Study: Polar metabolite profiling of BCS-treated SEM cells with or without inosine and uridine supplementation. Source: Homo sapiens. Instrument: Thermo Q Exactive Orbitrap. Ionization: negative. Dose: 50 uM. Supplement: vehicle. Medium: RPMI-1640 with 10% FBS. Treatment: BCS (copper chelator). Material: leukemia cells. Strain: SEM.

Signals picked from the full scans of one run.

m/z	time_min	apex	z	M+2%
118.006	13.79	4.6e4	-	-
151.041	13.79	3.2e4	-	-
379.052	13.79	2.2e4	-	-
269.131	13.79	2.0e4	-	-
317.015	13.81	1.1e5	-	-
271.009	13.81	1.0e5	-	-
394.938	13.81	6.0e4	-	-
347.004	13.81	5.1e4	-	-
319.013	13.81	5.0e4	-	-
140.984	13.81	3.8e4	-	-
276.044	13.81	3.5e4	-	-
281.249	13.81	3.2e4	-	-
259.921	13.81	3.1e4	-	-
277.144	13.81	3.0e4	-	-
265.148	13.81	2.9e4	-	-
220.147	13.81	2.7e4	-	-
269.212	13.81	2.5e4	-	-
94.977	13.81	2.4e4	-	-
403.032	13.81	2.4e4	-	-
198.000	13.81	2.0e4	-	-
131.084	13.83	2.5e5	-	-
171.067	13.83	4.9e4	-	-
253.002	13.83	3.5e4	-	-
99.020	13.83	3.3e4	-	-
151.052	13.83	2.7e4	-	-
127.053	13.83	2.3e4	-	-
394.753	13.83	2.2e4	-	-
118.010	13.83	2.1e4	-	-
152.048	13.83	2.1e4	-	-
197.997	13.85	3.5e4	-	-
425.038	13.85	3.4e4	-	-
335.008	13.85	3.3e4	-	-
184.026	13.85	2.3e4	-	-
313.877	13.85	2.2e4	-	-
169.099	13.85	1.9e4	-	-
541.067	13.87	9.4e4	-	-
226.182	13.87	3.0e4	-	-
210.932	13.87	2.1e4	-	-
329.015	13.89	3.2e4	-	-
88.040	13.89	3.1e4	-	-
365.994	13.89	3.1e4	-	-
94.984	13.89	2.9e4	-	-
210.034	13.89	2.9e4	-	-
219.042	13.89	2.2e4	-	-
156.945	13.89	2.2e4	-	-
169.027	13.89	2.1e4	-	-
359.062	13.91	2.7e4	-	-
211.019	13.91	2.4e4	-	-
121.001	13.91	2.2e4	-	-
197.996	13.93	3.1e4	-	-
365.975	13.93	2.5e4	-	-
542.071	13.93	2.4e4	-	-
333.019	13.93	2.4e4	-	-
153.993	13.93	2.2e4	-	-
330.980	13.93	2.1e4	-	-
371.062	13.93	2.0e4	-	-
88.012	13.93	2.0e4	-	-
444.024	13.95	2.6e4	-	-
150.003	13.95	2.3e4	-	-
562.972	13.97	3.9e4	-	-
92.027	13.97	2.2e4	-	-
196.977	13.99	1.1e5	-	-
235.079	13.99	8.3e4	-	-
236.005	13.99	3.1e4	-	-
228.000	13.99	2.8e4	-	-
231.015	13.99	2.1e4	-	-
254.016	14.01	9.7e4	-	-
178.061	14.01	9.5e4	-	-
315.036	14.01	5.4e4	-	-
379.206	14.01	4.3e4	-	-
206.047	14.01	3.2e4	-	-
187.072	14.01	3.2e4	-	-
199.098	14.01	2.3e4	-	-
229.036	14.01	2.0e4	-	-
173.113	14.01	1.9e4	-	-
131.084	14.03	5.9e5	1	-
99.009	14.03	5.3e5	-	-
112.989	14.03	2.5e5	-	-
156.079	14.03	6.6e4	-	-
189.041	14.03	2.7e4	-	-
135.046	14.03	2.4e4	-	-
391.033	14.03	2.3e4	-	-
183.000	14.03	2.3e4	-	-
77.970	14.03	2.2e4	-	-
443.935	14.03	2.2e4	-	-
226.997	14.05	3.3e5	-	-
195.087	14.05	2.3e5	-	-
205.095	14.05	7.4e4	-	-
293.053	14.05	7.3e4	-	-
208.987	14.05	6.5e4	-	-
301.051	14.05	4.7e4	-	-
182.110	14.05	4.0e4	-	-
377.036	14.05	3.6e4	-	-
211.061	14.05	2.8e4	-	-
231.063	14.05	2.7e4	-	-
130.052	14.05	2.2e4	-	-
215.003	14.05	2.2e4	-	-
415.052	14.05	2.0e4	-	-
287.004	14.05	1.9e4	-	-
450.948	14.05	1.7e4	-	-
183.114	14.07	9.5e5	-	-
174.103	14.07	3.9e4	-	-
216.993	14.07	2.8e4	-	-
126.987	14.07	2.4e4	-	-
215.986	14.07	1.9e4	-	-
118.928	14.07	1.8e4	-	-
138.095	14.09	1.5e5	-	-
156.003	14.09	2.1e4	-	-
341.073	14.09	2.0e4	-	-
442.932	14.11	9.5e4	-	-
369.198	14.11	6.5e4	-	-
292.891	14.11	3.0e4	-	-
210.983	14.11	3.0e4	-	-
116.008	14.11	2.5e4	-	-
290.945	14.11	2.1e4	-	-
118.011	14.11	1.8e4	-	-
228.994	14.13	1.1e5	-	-
206.031	14.13	3.3e4	-	-
197.996	14.13	3.3e4	-	-
371.975	14.13	3.0e4	-	-
125.902	14.13	2.6e4	-	-
116.930	14.15	5.1e5	-	-
134.896	14.15	1.1e5	-	-
274.950	14.15	6.6e4	-	-
164.985	14.15	2.7e4	-	-
445.062	14.15	2.5e4	-	-
258.008	14.15	2.4e4	-	-
90.028	14.15	2.3e4	-	-
303.062	14.15	2.2e4	-	-
165.090	14.15	2.2e4	-	-
427.958	14.15	2.0e4	-	-
287.953	14.15	1.8e4	-	-
204.031	14.15	1.8e4	-	-
175.018	14.17	6.3e4	-	-
403.052	14.17	3.7e4	-	-
136.893	14.17	3.3e4	-	-
245.087	14.17	3.2e4	-	-
187.062	14.17	3.1e4	-	-
271.473	14.17	2.6e4	-	-
233.925	14.17	2.3e4	-	-
111.010	14.19	4.6e5	-	-
207.015	14.19	3.6e4	-	-
261.025	14.19	3.1e4	-	-
269.131	14.19	2.4e4	-	-
123.021	14.19	1.9e4	-	-
175.034	14.21	6.4e4	-	-
188.021	14.21	3.4e4	-	-
277.056	14.23	2.0e5	1	-
114.935	14.23	2.9e4	-	-
335.026	14.23	2.5e4	-	-
288.987	14.23	2.4e4	-	-
330.980	14.23	2.0e4	-	-
217.977	14.23	1.7e4	-	-
259.046	14.25	1.8e5	1	-
149.010	14.25	6.8e4	-	-
117.930	14.25	6.7e4	-	-
143.917	14.25	2.0e4	-	-
254.982	14.27	7.0e5	1	5
89.024	14.27	4.4e5	-	-
112.990	14.27	2.4e5	-	-
252.966	14.27	2.8e4	-	-
334.998	14.27	2.5e4	-	-
151.041	14.27	2.3e4	-	-
139.011	14.27	1.9e4	-	-
280.903	14.29	4.6e4	-	-
273.942	14.29	4.5e4	-	-
398.957	14.29	3.1e4	-	-
169.099	14.29	1.8e4	-	-
291.953	14.31	5.3e4	-	-
263.041	14.31	3.0e4	-	-
269.212	14.31	2.4e4	-	-
309.916	14.31	2.3e4	-	-
150.003	14.31	2.2e4	-	-
273.883	14.33	4.9e4	-	-
112.939	14.33	4.5e4	-	-
270.976	14.33	3.5e4	-	-
215.003	14.33	2.2e4	-	-
256.940	14.33	1.9e4	-	-
196.026	14.33	1.7e4	-	-
119.000	14.35	2.6e5	-	-
175.018	14.35	5.5e4	-	-
190.984	14.35	2.7e4	-	-
226.182	14.35	2.6e4	-	-
391.982	14.35	1.9e4	-	-
151.053	14.35	1.7e4	-	-
260.929	14.37	2.4e4	-	-
197.010	14.37	2.3e4	-	-
185.970	14.37	1.7e4	-	-
235.122	14.39	2.5e4	-	-
121.001	14.39	2.1e4	-	-
240.871	14.41	1.9e4	-	-
209.977	14.41	1.8e4	-	-
175.034	14.43	5.3e4	-	-
192.031	14.43	2.3e4	-	-
335.026	14.43	2.2e4	-	-
449.057	14.43	2.0e4	-	-
373.041	14.45	1.3e5	1	-
507.063	14.45	7.3e4	-	-
468.959	14.45	2.5e4	-	-
228.161	14.45	2.3e4	-	-
